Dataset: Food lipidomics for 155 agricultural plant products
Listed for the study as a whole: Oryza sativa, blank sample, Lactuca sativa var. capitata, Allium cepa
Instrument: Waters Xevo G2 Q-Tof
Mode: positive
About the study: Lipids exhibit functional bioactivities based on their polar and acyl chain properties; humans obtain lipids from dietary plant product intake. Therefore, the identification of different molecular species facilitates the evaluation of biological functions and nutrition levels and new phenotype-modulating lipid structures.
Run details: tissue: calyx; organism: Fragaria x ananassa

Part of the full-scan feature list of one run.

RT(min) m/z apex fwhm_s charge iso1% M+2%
1.48 453.335 5.3e3 7 - - -
1.48 435.324 2.8e3 6 - - -
1.48 277.217 2.3e3 5 - - -
1.48 455.349 2.2e3 6 - - -
1.49 635.392 8.7e3 7 1 44 11
1.49 353.268 4.0e3 11 1 29 -
1.49 481.193 2.2e3 6 1 28 -
1.50 409.273 2.9e3 4 - - -
1.70 520.339 3.6e3 6 1 36 -
1.70 495.342 3.2e3 9 1 28 -
1.72 455.351 1.4e4 8 1 34 -
1.72 945.713 2.3e3 7 1 89 25
1.74 473.361 2.0e4 8 1 32 4
1.74 490.388 1.5e4 8 1 30 11
1.74 409.345 6.7e3 8 1 34 4
1.74 205.159 3.8e3 7 - - -
1.74 207.175 2.3e3 7 - - -
1.76 437.342 5.4e3 7 1 35 -
1.76 945.721 2.3e3 8 1 89 24
1.77 566.320 8.9e3 5 1 39 -
1.80 504.321 1.6e4 3 1 35 -
1.80 487.295 8.4e3 4 1 39 -
1.81 545.348 3.0e3 3 - - -
1.81 518.337 2.4e3 4 - - -
1.81 546.371 2.0e3 5 - - -
1.83 228.232 9.5e3 4 - - -
1.85 489.042 2.3e4 5 1 26 35
1.85 457.367 2.8e3 6 1 35 8
1.86 511.024 2.2e3 4 - - -
1.90 441.371 7.8e3 5 1 33 -
1.91 496.338 4.0e3 5 - - -
1.99 375.267 2.0e3 3 - - -
2.04 618.426 2.8e3 4 - - -
2.05 619.432 2.9e3 3 - - -
2.06 291.268 7.9e3 3 - - -
2.09 634.381 2.1e3 3 1 30 28
2.12 700.452 2.1e3 6 1 54 37
2.13 590.354 2.3e3 5 - - -
2.14 358.367 4.4e3 3 1 27 -
2.18 566.379 1.5e5 5 1 33 6
